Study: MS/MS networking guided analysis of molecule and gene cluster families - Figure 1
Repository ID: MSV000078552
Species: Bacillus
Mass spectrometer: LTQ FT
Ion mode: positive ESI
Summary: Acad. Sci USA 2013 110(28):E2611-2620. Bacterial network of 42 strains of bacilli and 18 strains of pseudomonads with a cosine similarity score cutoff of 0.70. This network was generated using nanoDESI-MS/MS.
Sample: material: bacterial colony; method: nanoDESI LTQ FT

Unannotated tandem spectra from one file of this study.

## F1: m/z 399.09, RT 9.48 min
m/e | 389.435 | 382.092 | 381.247 | 380.319 | 364.253 | 363.236 | 362.256 | 355.296 | 354.251 | 339.278 | 336.373 | 310.277 | 309.181 | 308.114 | 301.201 | 298.271 | 286.196 | 285.155 | 284.196 | 283.074 | 271.206 | 270.242 | 268.243 | 267.217 | 265.128 | 264.177 | 252.204 | 251.107 | 250.164 | 237.187 | 236.253 | 229.220 | 219.243 | 195.239 | 156.172 | 136.155
Abundance | 30 | 94 | 305 | 388 | 24 | 41 | 27 | 38 | 79 | 42 | 46 | 29 | 56 | 35 | 29 | 425 | 49 | 34 | 57 | 52 | 37 | 30 | 34 | 35 | 81 | 44 | 42 | 39 | 999 | 24 | 48 | 35 | 37 | 35 | 29 | 31

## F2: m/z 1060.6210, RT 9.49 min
m/e | 1044.586 | 1043.610 | 1042.739 | 1034.712 | 1033.697 | 1032.950 | 990.645 | 989.672 | 988.627 | 963.664 | 962.664 | 949.622 | 948.640 | 947.670 | 832.523 | 831.538 | 830.529 | 819.518 | 818.533 | 817.565 | 816.552 | 815.690 | 745.571 | 744.615 | 725.502 | 724.512 | 723.504 | 711.521 | 710.501 | 709.519 | 708.566 | 611.511 | 610.494 | 481.332 | 480.312 | 479.306
Abundance | 141 | 237 | 76 | 110 | 163 | 84 | 140 | 247 | 82 | 113 | 96 | 207 | 355 | 174 | 93 | 208 | 83 | 106 | 526 | 999 | 514 | 106 | 149 | 85 | 294 | 493 | 359 | 85 | 152 | 219 | 89 | 78 | 100 | 68 | 123 | 149

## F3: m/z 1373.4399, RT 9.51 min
m/e | 1356.667 | 1355.655 | 1354.595 | 1353.523 | 1344.044 | 1338.567 | 1337.529 | 1336.554 | 1335.391 | 1330.515 | 1329.798 | 1327.378 | 1312.311 | 1292.287 | 1244.544 | 1239.580 | 1210.206 | 1209.474 | 1207.584 | 1201.833 | 1179.503 | 1148.550 | 1131.607 | 1077.491 | 1037.695 | 1011.462 | 982.541 | 886.591 | 868.557 | 867.481 | 854.050 | 794.271 | 716.875 | 707.352 | 706.277 | 705.197
Abundance | 314 | 320 | 572 | 892 | 148 | 290 | 295 | 335 | 351 | 184 | 183 | 312 | 340 | 157 | 164 | 245 | 413 | 223 | 147 | 193 | 150 | 163 | 175 | 206 | 236 | 188 | 154 | 191 | 210 | 350 | 236 | 200 | 199 | 164 | 155 | 999

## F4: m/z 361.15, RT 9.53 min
m/e | 351.673 | 344.335 | 343.178 | 342.231 | 331.237 | 325.123 | 324.307 | 318.274 | 317.226 | 316.204 | 315.161 | 314.351 | 313.119 | 301.169 | 300.238 | 299.375 | 298.293 | 285.023 | 271.223 | 270.159 | 258.236 | 248.217 | 247.290 | 246.292 | 245.188 | 234.260 | 232.207 | 227.272 | 215.260 | 214.043 | 212.972 | 198.201 | 175.192 | 157.166 | 147.097 | 129.169
Abundance | 175 | 483 | 746 | 999 | 99 | 124 | 81 | 95 | 82 | 205 | 75 | 173 | 67 | 115 | 220 | 148 | 81 | 83 | 457 | 213 | 85 | 64 | 158 | 184 | 147 | 64 | 69 | 85 | 86 | 101 | 198 | 83 | 143 | 89 | 65 | 94

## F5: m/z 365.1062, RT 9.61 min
m/e | 348.235 | 347.087 | 335.145 | 320.318 | 317.238 | 306.240 | 305.210 | 257.076 | 247.274 | 245.300 | 204.160 | 203.125 | 186.160 | 185.151
Abundance | 83 | 611 | 22 | 10 | 28 | 65 | 833 | 12 | 17 | 18 | 37 | 999 | 10 | 66

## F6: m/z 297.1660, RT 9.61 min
m/e | 280.216 | 279.185 | 278.189 | 269.179 | 268.224 | 267.155 | 266.126 | 260.205 | 254.287 | 253.297 | 252.261 | 251.214 | 250.130 | 248.256 | 241.190 | 240.011 | 238.119 | 237.208 | 236.111 | 235.141 | 232.266 | 226.164 | 225.227 | 219.242 | 209.208 | 208.101 | 207.167 | 206.160 | 184.201 | 183.103 | 182.131 | 179.217 | 168.113 | 167.184 | 165.161 | 136.111
Abundance | 116 | 638 | 999 | 70 | 122 | 84 | 76 | 98 | 97 | 106 | 170 | 200 | 151 | 44 | 101 | 79 | 47 | 414 | 244 | 61 | 40 | 71 | 894 | 49 | 96 | 83 | 133 | 149 | 41 | 54 | 86 | 72 | 54 | 55 | 45 | 71

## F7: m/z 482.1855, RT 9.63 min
m/e | 473.146 | 472.252 | 465.256 | 464.279 | 463.306 | 446.320 | 445.230 | 438.215 | 437.344 | 422.279 | 421.272 | 420.341 | 383.399 | 382.336 | 381.411 | 369.316 | 368.304 | 367.416 | 366.365 | 365.268 | 364.238 | 354.292 | 353.312 | 352.229 | 351.140 | 350.307 | 349.424 | 334.291 | 326.347 | 320.204 | 319.128 | 317.201 | 312.131 | 302.281 | 230.239 | 140.113
Abundance | 229 | 167 | 351 | 973 | 999 | 154 | 101 | 339 | 274 | 86 | 75 | 86 | 75 | 104 | 82 | 106 | 190 | 142 | 141 | 150 | 98 | 144 | 88 | 173 | 110 | 116 | 103 | 88 | 95 | 165 | 499 | 89 | 78 | 76 | 74 | 698

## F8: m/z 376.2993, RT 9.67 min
m/e | 359.264 | 358.290 | 357.306 | 345.407 | 341.247 | 340.217 | 339.251 | 332.256 | 331.271 | 330.220 | 329.264 | 316.325 | 315.379 | 314.305 | 304.206 | 287.269 | 286.198 | 285.184 | 277.248 | 263.314 | 262.247 | 261.254 | 260.276 | 258.180 | 256.179 | 246.196 | 244.259 | 230.153 | 229.160 | 228.260 | 226.190 | 214.169 | 175.227 | 169.132 | 140.022 | 118.158
Abundance | 385 | 554 | 999 | 78 | 78 | 146 | 135 | 141 | 147 | 83 | 79 | 103 | 158 | 115 | 93 | 110 | 223 | 430 | 92 | 172 | 121 | 118 | 111 | 530 | 77 | 125 | 86 | 74 | 141 | 115 | 74 | 144 | 80 | 78 | 147 | 323

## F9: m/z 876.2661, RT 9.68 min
m/e | 859.528 | 858.364 | 857.394 | 856.547 | 840.415 | 839.322 | 832.443 | 831.375 | 816.493 | 815.427 | 814.589 | 786.375 | 777.646 | 761.366 | 760.301 | 756.405 | 755.325 | 747.315 | 729.111 | 728.151 | 727.211 | 706.359 | 705.260 | 703.025 | 691.315 | 690.306 | 689.296 | 609.190 | 608.266 | 607.152 | 591.257 | 566.257 | 553.160 | 533.171 | 527.205 | 371.362
Abundance | 274 | 999 | 821 | 245 | 147 | 128 | 214 | 150 | 86 | 115 | 130 | 98 | 95 | 147 | 105 | 110 | 119 | 121 | 139 | 195 | 108 | 135 | 232 | 99 | 107 | 408 | 498 | 112 | 268 | 99 | 245 | 98 | 91 | 135 | 134 | 121

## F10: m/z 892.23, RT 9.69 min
m/e | 875.327 | 874.354 | 873.448 | 872.503 | 861.264 | 857.547 | 855.361 | 848.476 | 847.393 | 846.397 | 831.319 | 830.297 | 777.373 | 771.337 | 763.460 | 762.508 | 760.603 | 755.410 | 746.506 | 745.550 | 744.474 | 743.694 | 731.429 | 730.664 | 729.447 | 727.351 | 706.277 | 705.160 | 689.292 | 671.270 | 663.419 | 638.903 | 610.643 | 597.337 | 549.420 | 387.062
Abundance | 252 | 800 | 999 | 668 | 116 | 96 | 119 | 200 | 297 | 144 | 102 | 98 | 173 | 146 | 140 | 178 | 97 | 157 | 108 | 122 | 105 | 98 | 209 | 105 | 155 | 117 | 146 | 180 | 481 | 148 | 108 | 112 | 96 | 97 | 235 | 111

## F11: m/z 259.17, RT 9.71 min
m/e | 251.035 | 250.277 | 241.300 | 240.155 | 232.154 | 230.137 | 229.228 | 225.160 | 224.158 | 223.243 | 222.246 | 216.137 | 215.135 | 213.180 | 211.072 | 200.199 | 199.233 | 198.248 | 189.160 | 188.211 | 184.201 | 170.193 | 158.201 | 154.186 | 143.169 | 142.096 | 141.093 | 140.075 | 127.836 | 115.073 | 96.098 | 90.123
Abundance | 15 | 29 | 538 | 247 | 16 | 16 | 16 | 14 | 32 | 114 | 70 | 41 | 60 | 150 | 31 | 20 | 72 | 51 | 14 | 27 | 15 | 18 | 20 | 29 | 36 | 88 | 896 | 999 | 42 | 27 | 36 | 34

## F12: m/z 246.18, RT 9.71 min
m/e | 230.120 | 229.225 | 228.172 | 227.153 | 211.255 | 201.225 | 200.218 | 199.164 | 189.123 | 186.219 | 175.148 | 171.083 | 157.171 | 148.190 | 147.174 | 146.168 | 140.022 | 129.156 | 86.110 | 84.120 | 72.061
Abundance | 64 | 999 | 222 | 55 | 39 | 33 | 28 | 75 | 110 | 12 | 71 | 25 | 31 | 13 | 49 | 359 | 12 | 240 | 120 | 28 | 34

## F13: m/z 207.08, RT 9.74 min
m/e | 190.149 | 189.084 | 188.134 | 184.202 | 178.176 | 177.213 | 175.196 | 164.133 | 163.162 | 158.128 | 147.070 | 146.125 | 143.128 | 137.060 | 136.147 | 135.127 | 131.157 | 123.157 | 121.112 | 98.062 | 79.102
Abundance | 115 | 999 | 761 | 70 | 33 | 26 | 16 | 20 | 83 | 34 | 203 | 64 | 12 | 120 | 72 | 136 | 20 | 33 | 18 | 10 | 12

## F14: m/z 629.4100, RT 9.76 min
m/e | 620.449 | 612.268 | 611.346 | 610.270 | 600.371 | 599.297 | 594.267 | 593.231 | 586.310 | 585.393 | 584.328 | 570.174 | 569.202 | 568.282 | 539.182 | 517.391 | 515.330 | 514.443 | 513.319 | 510.401 | 509.255 | 508.243 | 501.384 | 500.333 | 499.326 | 498.259 | 497.436 | 483.262 | 482.181 | 468.260 | 467.301 | 465.352 | 437.024 | 407.130 | 347.217 | 305.189
Abundance | 164 | 714 | 999 | 600 | 164 | 118 | 135 | 146 | 107 | 233 | 209 | 192 | 791 | 173 | 134 | 148 | 207 | 130 | 131 | 139 | 714 | 108 | 170 | 143 | 223 | 104 | 102 | 143 | 175 | 229 | 412 | 98 | 113 | 115 | 174 | 222

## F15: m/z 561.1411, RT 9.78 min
m/e | 547.385 | 546.322 | 545.291 | 544.258 | 534.282 | 533.282 | 528.372 | 526.343 | 520.334 | 519.390 | 518.314 | 504.284 | 503.273 | 502.323 | 492.353 | 491.235 | 449.371 | 448.313 | 447.276 | 444.237 | 443.166 | 442.178 | 436.129 | 435.379 | 434.383 | 433.270 | 432.386 | 417.355 | 413.237 | 406.823 | 402.284 | 401.161 | 391.453 | 388.241 | 365.177 | 220.172
Abundance | 163 | 679 | 999 | 873 | 140 | 169 | 105 | 162 | 273 | 190 | 178 | 94 | 126 | 165 | 101 | 94 | 123 | 90 | 92 | 123 | 178 | 154 | 86 | 87 | 168 | 86 | 190 | 145 | 123 | 83 | 124 | 82 | 85 | 117 | 163 | 100

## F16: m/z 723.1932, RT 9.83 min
m/e | 708.330 | 707.397 | 706.355 | 694.153 | 689.405 | 688.351 | 681.400 | 680.359 | 664.401 | 663.452 | 662.393 | 612.520 | 611.438 | 610.362 | 609.292 | 608.328 | 607.452 | 604.354 | 602.251 | 597.477 | 596.374 | 595.393 | 594.377 | 592.404 | 578.240 | 577.161 | 563.321 | 562.336 | 544.174 | 527.452 | 497.463 | 496.408 | 479.297 | 383.210 | 382.128 | 381.121
Abundance | 475 | 917 | 999 | 89 | 133 | 133 | 173 | 154 | 150 | 120 | 108 | 96 | 114 | 124 | 134 | 113 | 153 | 168 | 109 | 112 | 217 | 125 | 91 | 88 | 123 | 156 | 115 | 112 | 87 | 177 | 98 | 101 | 103 | 167 | 470 | 342

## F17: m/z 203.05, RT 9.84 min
m/e | 192.237 | 186.115 | 185.126 | 183.204 | 161.151 | 160.172 | 143.152 | 142.139 | 130.165 | 118.089 | 116.146 | 112.985 | 112.098 | 83.058 | 73.992
Abundance | 77 | 59 | 408 | 10 | 15 | 15 | 131 | 999 | 69 | 285 | 87 | 11 | 114 | 104 | 16

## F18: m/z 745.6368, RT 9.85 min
m/e | 735.720 | 728.314 | 727.376 | 726.401 | 722.404 | 715.472 | 709.437 | 708.329 | 702.553 | 701.415 | 700.274 | 684.612 | 683.474 | 671.391 | 655.374 | 632.421 | 631.507 | 630.439 | 629.138 | 627.442 | 625.314 | 624.396 | 617.404 | 616.433 | 615.539 | 614.423 | 613.423 | 598.366 | 597.407 | 583.387 | 582.495 | 527.356 | 516.441 | 509.308 | 421.290 | 407.400
Abundance | 112 | 234 | 919 | 999 | 97 | 64 | 135 | 124 | 88 | 241 | 274 | 62 | 123 | 98 | 68 | 82 | 123 | 147 | 276 | 87 | 71 | 84 | 92 | 137 | 95 | 81 | 166 | 103 | 107 | 217 | 162 | 190 | 88 | 134 | 99 | 91

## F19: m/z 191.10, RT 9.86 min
m/e | 175.042 | 174.154 | 173.108 | 172.108 | 157.177 | 156.120 | 155.138 | 154.104 | 146.940 | 145.187 | 142.973 | 132.079 | 126.048 | 124.132 | 120.057 | 84.117
Abundance | 81 | 299 | 999 | 354 | 16 | 18 | 65 | 22 | 73 | 27 | 15 | 12 | 27 | 14 | 43 | 31

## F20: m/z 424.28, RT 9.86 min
m/e | 415.066 | 414.161 | 408.345 | 407.364 | 406.270 | 405.283 | 388.218 | 387.248 | 381.309 | 380.175 | 379.212 | 370.367 | 369.133 | 365.215 | 363.242 | 339.282 | 336.286 | 335.130 | 334.242 | 326.313 | 310.294 | 309.266 | 308.144 | 307.138 | 306.265 | 305.205 | 295.274 | 294.273 | 292.104 | 277.162 | 261.190 | 260.266 | 245.203 | 244.137 | 180.171 | 140.167
Abundance | 129 | 106 | 71 | 433 | 634 | 999 | 77 | 172 | 92 | 153 | 109 | 81 | 121 | 194 | 90 | 205 | 64 | 120 | 118 | 86 | 122 | 72 | 74 | 76 | 168 | 98 | 67 | 104 | 85 | 129 | 62 | 69 | 108 | 74 | 79 | 116

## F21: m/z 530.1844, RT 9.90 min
m/e | 521.041 | 514.309 | 513.275 | 512.312 | 511.311 | 486.368 | 485.323 | 474.518 | 473.526 | 470.326 | 469.374 | 468.300 | 467.327 | 416.456 | 415.366 | 413.406 | 412.276 | 410.331 | 409.200 | 408.082 | 398.387 | 384.332 | 383.368 | 382.171 | 369.349 | 368.273 | 367.250 | 366.172 | 365.239 | 350.180 | 349.151 | 348.140 | 347.186 | 307.303 | 303.329 | 188.075
Abundance | 138 | 115 | 304 | 579 | 981 | 147 | 85 | 230 | 128 | 168 | 859 | 110 | 136 | 146 | 77 | 85 | 78 | 114 | 200 | 267 | 68 | 71 | 83 | 70 | 77 | 163 | 999 | 407 | 680 | 310 | 930 | 410 | 427 | 73 | 79 | 130

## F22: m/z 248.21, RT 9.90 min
m/e | 231.254 | 230.228 | 229.157 | 212.145 | 201.009 | 189.047 | 148.159 | 147.176 | 146.141 | 131.168 | 129.129 | 118.079
Abundance | 25 | 160 | 78 | 11 | 12 | 17 | 28 | 34 | 17 | 312 | 20 | 999

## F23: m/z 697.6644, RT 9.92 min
m/e | 689.896 | 689.029 | 683.395 | 682.356 | 681.341 | 680.368 | 663.448 | 662.292 | 655.395 | 654.255 | 638.423 | 585.374 | 583.363 | 582.390 | 581.331 | 579.435 | 571.411 | 570.442 | 569.285 | 567.406 | 552.387 | 543.139 | 536.329 | 530.200 | 529.307 | 528.376 | 527.305 | 519.275 | 484.322 | 476.345 | 472.533 | 470.313 | 453.237 | 360.437 | 357.264 | 356.151
Abundance | 110 | 122 | 195 | 727 | 999 | 928 | 147 | 115 | 221 | 187 | 103 | 154 | 173 | 156 | 240 | 105 | 117 | 206 | 153 | 138 | 119 | 152 | 139 | 102 | 339 | 414 | 547 | 119 | 106 | 227 | 117 | 102 | 101 | 235 | 313 | 209

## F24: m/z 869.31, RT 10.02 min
m/e | 852.342 | 851.397 | 850.431 | 849.440 | 832.276 | 831.357 | 825.431 | 824.416 | 823.505 | 809.275 | 808.335 | 807.459 | 806.598 | 775.423 | 753.397 | 749.340 | 739.441 | 736.458 | 707.392 | 706.249 | 705.206 | 689.283 | 688.225 | 687.285 | 686.417 | 645.468 | 644.405 | 643.523 | 642.395 | 640.763 | 639.474 | 605.472 | 587.326 | 544.292 | 543.236 | 525.182
Abundance | 124 | 335 | 999 | 848 | 94 | 85 | 121 | 242 | 135 | 301 | 790 | 697 | 115 | 188 | 111 | 71 | 103 | 69 | 181 | 560 | 477 | 90 | 162 | 277 | 251 | 81 | 220 | 69 | 84 | 106 | 65 | 152 | 136 | 86 | 121 | 78

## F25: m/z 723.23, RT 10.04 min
m/e | 706.339 | 705.352 | 704.410 | 693.138 | 687.271 | 686.356 | 680.434 | 679.324 | 678.249 | 662.367 | 660.316 | 633.277 | 624.399 | 610.418 | 609.422 | 608.382 | 607.555 | 606.361 | 605.335 | 603.298 | 602.331 | 595.439 | 594.382 | 593.420 | 577.404 | 576.270 | 561.279 | 560.302 | 558.523 | 543.231 | 527.413 | 509.380 | 479.352 | 385.437 | 381.133 | 380.370
Abundance | 415 | 999 | 762 | 91 | 79 | 124 | 109 | 211 | 218 | 93 | 117 | 78 | 99 | 132 | 129 | 171 | 135 | 100 | 84 | 102 | 119 | 126 | 250 | 137 | 91 | 162 | 110 | 113 | 79 | 78 | 191 | 104 | 120 | 83 | 602 | 153

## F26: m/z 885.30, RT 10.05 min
m/e | 876.011 | 868.647 | 868.045 | 867.343 | 866.370 | 865.487 | 854.388 | 849.612 | 848.659 | 841.345 | 840.390 | 839.742 | 825.379 | 792.491 | 791.399 | 771.247 | 769.262 | 764.230 | 756.485 | 755.479 | 754.367 | 737.387 | 736.351 | 723.313 | 722.371 | 719.364 | 703.317 | 702.471 | 701.383 | 689.178 | 671.505 | 661.324 | 660.350 | 622.446 | 621.476 | 603.233
Abundance | 91 | 92 | 93 | 616 | 999 | 775 | 109 | 101 | 128 | 99 | 192 | 95 | 127 | 193 | 413 | 138 | 131 | 106 | 143 | 143 | 110 | 119 | 123 | 145 | 198 | 105 | 185 | 283 | 102 | 191 | 89 | 106 | 270 | 97 | 201 | 90

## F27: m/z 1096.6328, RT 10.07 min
m/e | 1079.777 | 1078.633 | 1061.702 | 1060.621 | 1031.699 | 999.788 | 998.650 | 965.600 | 856.590 | 852.463 | 838.429 | 755.587 | 754.510 | 746.423 | 745.399 | 736.510 | 728.524 | 727.425 | 714.621 | 698.716 | 514.229 | 501.435
Abundance | 269 | 999 | 52 | 116 | 12 | 11 | 44 | 24 | 12 | 11 | 13 | 54 | 261 | 29 | 142 | 20 | 23 | 99 | 17 | 37 | 18 | 12

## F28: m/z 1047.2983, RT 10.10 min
m/e | 1028.771 | 1027.721 | 1019.767 | 1018.745 | 1017.652 | 975.996 | 974.782 | 973.752 | 948.891 | 948.166 | 934.434 | 933.587 | 932.612 | 817.625 | 816.547 | 804.519 | 803.540 | 802.586 | 801.659 | 800.570 | 730.674 | 729.257 | 725.641 | 724.633 | 723.636 | 709.671 | 708.542 | 707.458 | 694.664 | 693.591 | 594.380 | 543.307 | 479.421 | 464.395 | 463.313 | 391.406
Abundance | 253 | 85 | 80 | 128 | 88 | 81 | 281 | 95 | 86 | 125 | 80 | 193 | 315 | 74 | 164 | 70 | 236 | 584 | 413 | 107 | 75 | 122 | 82 | 71 | 236 | 354 | 276 | 186 | 121 | 87 | 75 | 999 | 100 | 113 | 135 | 78

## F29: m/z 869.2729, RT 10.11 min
m/e | 850.315 | 849.392 | 848.439 | 847.381 | 830.491 | 808.171 | 807.168 | 775.565 | 774.411 | 773.344 | 755.306 | 750.444 | 706.156 | 705.354 | 704.639 | 695.152 | 688.294 | 687.275 | 686.479 | 685.641 | 684.556 | 644.294 | 643.342 | 642.355 | 641.304 | 640.161 | 614.689 | 604.440 | 603.343 | 587.176 | 585.398 | 543.166 | 532.455 | 525.252 | 524.315 | 362.110
Abundance | 329 | 631 | 999 | 483 | 93 | 240 | 851 | 96 | 208 | 460 | 94 | 125 | 151 | 547 | 141 | 132 | 114 | 305 | 140 | 226 | 227 | 117 | 179 | 434 | 135 | 192 | 112 | 280 | 502 | 103 | 292 | 286 | 105 | 148 | 245 | 95

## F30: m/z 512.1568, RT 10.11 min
m/e | 510.448 | 502.981 | 495.254 | 494.210 | 493.232 | 481.562 | 476.481 | 468.347 | 467.231 | 454.767 | 452.133 | 451.187 | 450.194 | 440.211 | 421.110 | 398.405 | 397.429 | 396.277 | 392.122 | 391.189 | 384.373 | 383.372 | 381.279 | 378.362 | 374.213 | 366.308 | 365.271 | 364.206 | 350.183 | 349.168 | 348.345 | 347.187 | 331.204 | 329.337 | 305.133 | 300.325
Abundance | 333 | 105 | 205 | 999 | 905 | 111 | 83 | 266 | 174 | 89 | 260 | 164 | 249 | 117 | 80 | 90 | 109 | 160 | 320 | 104 | 127 | 293 | 81 | 81 | 149 | 82 | 193 | 157 | 174 | 327 | 109 | 146 | 239 | 130 | 706 | 90
